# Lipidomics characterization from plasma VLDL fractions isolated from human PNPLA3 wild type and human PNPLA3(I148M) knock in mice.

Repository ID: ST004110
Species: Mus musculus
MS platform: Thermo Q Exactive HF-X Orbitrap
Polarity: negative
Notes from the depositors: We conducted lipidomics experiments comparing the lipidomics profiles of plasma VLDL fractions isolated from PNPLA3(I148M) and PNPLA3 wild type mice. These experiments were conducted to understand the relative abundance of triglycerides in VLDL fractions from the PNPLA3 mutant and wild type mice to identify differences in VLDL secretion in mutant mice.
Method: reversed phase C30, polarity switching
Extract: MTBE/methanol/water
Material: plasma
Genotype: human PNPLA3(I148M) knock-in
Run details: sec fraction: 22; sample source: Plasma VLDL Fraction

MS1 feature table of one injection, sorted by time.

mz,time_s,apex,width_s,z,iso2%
285.9093,1111,7.2e4,35,-,-
539.5053,1112,2.0e5,100,-,-
554.8743,1112,1.0e5,54,-,-
294.1796,1112,8.6e4,11,-,-
467.9485,1112,7.4e4,21,-,-
235.9193,1113,7.6e4,10,-,-
731.6222,1113,7.3e4,13,-,-
344.0910,1113,6.6e4,12,-,-
257.1254,1113,6.2e4,5,-,-
540.8582,1114,1.0e5,49,-,-
346.9980,1114,6.8e4,8,-,-
208.0494,1114,6.1e4,9,-,-
667.6246,1114,6.2e4,8,-,-
232.9317,1116,1.8e5,7,-,-
250.9808,1116,1.3e5,23,-,-
278.1111,1116,9.6e4,58,-,-
249.1192,1116,9.3e4,78,-,-
540.5091,1116,8.5e4,32,-,-
262.1238,1116,7.6e4,9,-,-
231.0487,1116,6.8e4,15,-,-
247.9835,1116,6.7e4,6,-,-
235.9331,1116,6.3e4,3,-,-
553.5023,1116,6.3e4,11,-,-
303.9143,1117,1.8e5,10,-,-
225.8971,1117,1.1e5,17,-,-
701.5853,1117,1.0e5,76,-,-
239.9029,1117,8.1e4,9,-,-
500.9071,1117,7.4e4,9,-,-
543.0272,1117,5.1e4,6,-,-
680.6214,1118,1.6e5,6,-,-
371.1688,1118,7.8e4,5,-,-
588.8365,1118,7.8e4,8,-,-
313.0468,1118,7.6e4,35,-,-
342.0535,1118,5.5e4,12,-,-
248.8300,1119,9.6e4,122,-,-
236.1057,1119,8.7e4,20,-,-
472.9359,1119,7.4e4,18,-,-
758.9426,1119,6.2e4,21,-,-
573.8910,1119,5.0e4,7,-,-
228.9056,1120,1.1e5,10,-,-
317.9657,1120,9.7e4,79,-,-
250.9645,1121,8.8e4,44,-,-
525.4707,1121,8.6e4,24,-,-
203.0207,1121,6.6e4,11,-,-
397.3689,1121,7.1e4,5,-,-
294.1794,1121,7.0e4,6,-,-
229.9377,1121,5.8e4,12,-,-
244.1067,1122,8.0e4,7,-,-
248.7299,1123,1.4e5,47,-,-
375.1643,1123,6.3e4,9,-,-
329.1586,1124,1.1e5,38,-,-
276.1039,1124,5.8e4,11,-,-
294.9538,1125,1.6e5,19,-,-
304.9148,1125,6.7e4,13,-,-
365.1351,1126,5.5e4,6,-,-
568.8931,1127,1.0e5,92,-,-
793.6302,1127,7.1e4,20,-,-
356.9015,1128,1.4e5,9,-,-
362.9417,1128,1.1e5,46,-,-
207.9310,1128,1.0e5,28,-,-
534.9317,1128,6.6e4,7,-,-
656.8234,1129,1.2e5,48,-,-
386.1301,1129,9.3e4,25,-,-
247.7952,1129,8.1e4,12,-,-
397.3693,1129,7.3e4,3,-,-
224.9655,1129,1.5e5,49,-,-
550.8811,1129,1.2e5,13,-,-
248.8265,1129,8.1e4,23,-,-
457.1669,1129,6.3e4,6,-,-
582.8826,1130,8.7e4,23,-,-
374.9073,1130,7.4e4,26,-,-
367.9074,1131,8.8e4,25,-,-
427.1568,1131,6.5e4,11,-,-
579.5732,1132,1.2e5,21,-,-
538.5298,1132,7.9e4,18,-,-
231.0488,1132,7.2e4,9,-,-
331.1129,1132,6.6e4,18,-,-
506.8712,1132,6.0e4,6,-,-
314.1094,1133,6.2e4,4,-,-
273.1206,1135,8.5e4,21,-,-
235.9331,1135,5.9e4,5,-,-
524.5135,1136,1.1e5,76,-,-
262.9897,1136,5.5e4,6,-,-
485.4206,1137,1.1e5,10,-,-
315.0820,1137,8.7e4,35,-,-
920.9541,1137,8.1e4,5,-,-
482.4664,1137,7.9e4,16,-,-
236.1058,1137,6.2e4,7,-,-
259.9360,1137,8.5e4,16,-,-
227.9816,1137,6.2e4,10,-,-
201.1132,1137,5.3e4,8,-,-
623.5995,1138,8.5e4,18,-,-
250.1602,1139,9.7e4,27,-,-
202.9180,1140,1.2e5,72,-,-
554.8736,1140,1.1e5,27,-,-
550.9452,1140,9.8e4,16,-,-
743.5967,1140,9.3e4,5,-,-
249.2142,1141,1.0e5,8,-,-
536.9295,1141,9.8e4,68,-,-
386.1302,1141,6.9e4,9,-,-
428.9635,1143,8.7e4,6,-,-
457.1671,1143,8.3e4,9,-,-
346.9974,1143,7.5e4,7,-,-
371.1685,1143,6.1e4,7,-,-
245.9891,1144,1.1e5,22,-,-
690.9553,1144,1.0e5,43,-,-
375.1645,1144,9.1e4,6,-,-
300.9763,1144,7.9e4,15,-,-
235.9192,1144,7.3e4,17,-,-
225.8971,1144,7.2e4,20,-,-
228.9824,1144,6.3e4,10,-,-
763.6281,1144,1.2e5,5,-,-
552.9429,1144,1.1e5,14,-,-
342.0535,1144,8.3e4,25,-,-
315.0820,1144,7.9e4,11,-,-
762.6259,1145,1.5e5,4,-,-
313.0467,1145,8.9e4,25,-,-
276.1038,1145,6.8e4,10,-,-
640.8105,1145,6.4e4,13,-,-
624.8596,1146,7.3e4,17,-,-
247.0941,1146,5.5e4,6,-,-
262.1239,1148,7.2e4,13,-,-
610.8430,1148,6.5e4,8,-,-
552.5448,1149,6.9e4,10,-,-
568.5402,1151,9.0e4,48,-,-
264.9345,1151,8.3e4,25,-,-
719.5872,1151,8.2e4,5,-,-
262.9897,1151,6.5e4,8,-,-
384.9488,1151,1.5e5,101,-,-
467.9481,1151,9.6e4,19,-,-
838.9494,1153,1.4e5,25,-,-
525.4710,1153,9.5e4,18,-,-
244.1067,1153,8.4e4,22,-,-
540.5091,1153,7.2e4,24,-,-
596.5713,1153,6.1e4,16,-,-
212.9876,1153,5.3e4,11,-,-
228.9055,1154,1.3e5,10,-,-
656.8863,1154,8.8e4,12,-,-
285.9093,1154,8.2e4,14,-,-
582.8821,1154,5.6e4,11,-,-
514.8941,1155,1.0e5,66,-,-
301.5256,1155,8.6e4,47,-,-
457.1674,1155,7.3e4,10,-,-
427.1564,1155,6.9e4,17,-,-
231.0486,1157,8.3e4,28,-,-
550.9454,1157,7.1e4,5,-,-
920.9531,1157,6.8e4,7,-,-
219.0984,1158,5.8e4,14,-,-
400.1085,1158,5.1e4,11,-,-
651.6309,1158,7.6e4,18,-,-
356.9016,1159,7.0e4,4,-,-
510.4981,1160,1.1e5,32,-,-
250.1604,1160,9.1e4,21,-,-
342.0534,1160,8.7e4,11,-,-
439.8892,1160,7.7e4,5,-,-
695.6554,1160,7.4e4,5,-,-
235.9193,1160,5.2e4,5,-,-
542.4857,1161,8.8e4,10,-,-
411.3852,1161,6.5e4,17,-,-
719.5872,1162,9.0e4,17,-,-
372.1272,1162,7.8e4,40,-,-
428.1021,1162,6.7e4,24,-,-
793.6302,1163,9.8e4,25,-,-
743.5963,1163,9.7e4,11,-,-
341.1586,1163,6.0e4,11,-,-
200.9192,1164,1.2e5,82,-,-
482.9578,1164,9.0e4,37,-,-
249.2139,1164,8.0e4,7,-,-
224.9629,1165,1.6e5,21,-,-
457.1671,1165,8.1e4,9,-,-
236.1057,1165,7.7e4,25,-,-
593.5893,1166,1.0e5,56,-,-
624.8594,1166,7.2e4,3,-,-
500.9067,1166,5.2e4,8,-,-
553.5222,1166,1.0e5,101,-,-
248.8265,1166,8.0e4,9,-,-
262.9896,1166,7.3e4,21,-,-
652.8287,1166,6.5e4,7,-,-
246.9776,1167,6.3e4,8,-,-
250.9644,1169,7.6e4,13,-,-
709.6472,1170,9.9e4,91,-,-
654.8256,1170,8.7e4,8,-,-
695.6559,1170,8.2e4,8,-,-
300.9761,1170,7.3e4,17,-,-
468.4511,1170,5.7e4,13,-,-
228.9819,1170,5.5e4,8,-,-
344.0912,1171,8.5e4,5,-,-
249.1171,1171,8.1e4,12,-,-
257.1254,1171,6.0e4,4,-,-
1012.8757,1172,6.8e4,7,-,-
213.0990,1173,6.5e4,12,-,-
300.1319,1173,6.4e4,7,-,-
248.7302,1174,1.1e5,22,-,-
292.0904,1174,1.0e5,45,-,-
229.1081,1174,7.0e4,31,-,-
269.1403,1174,6.6e4,6,-,-
525.4713,1175,8.7e4,6,-,-
386.1300,1175,8.1e4,7,-,-
566.5612,1175,7.3e4,4,-,-
333.9383,1175,6.1e4,5,-,-
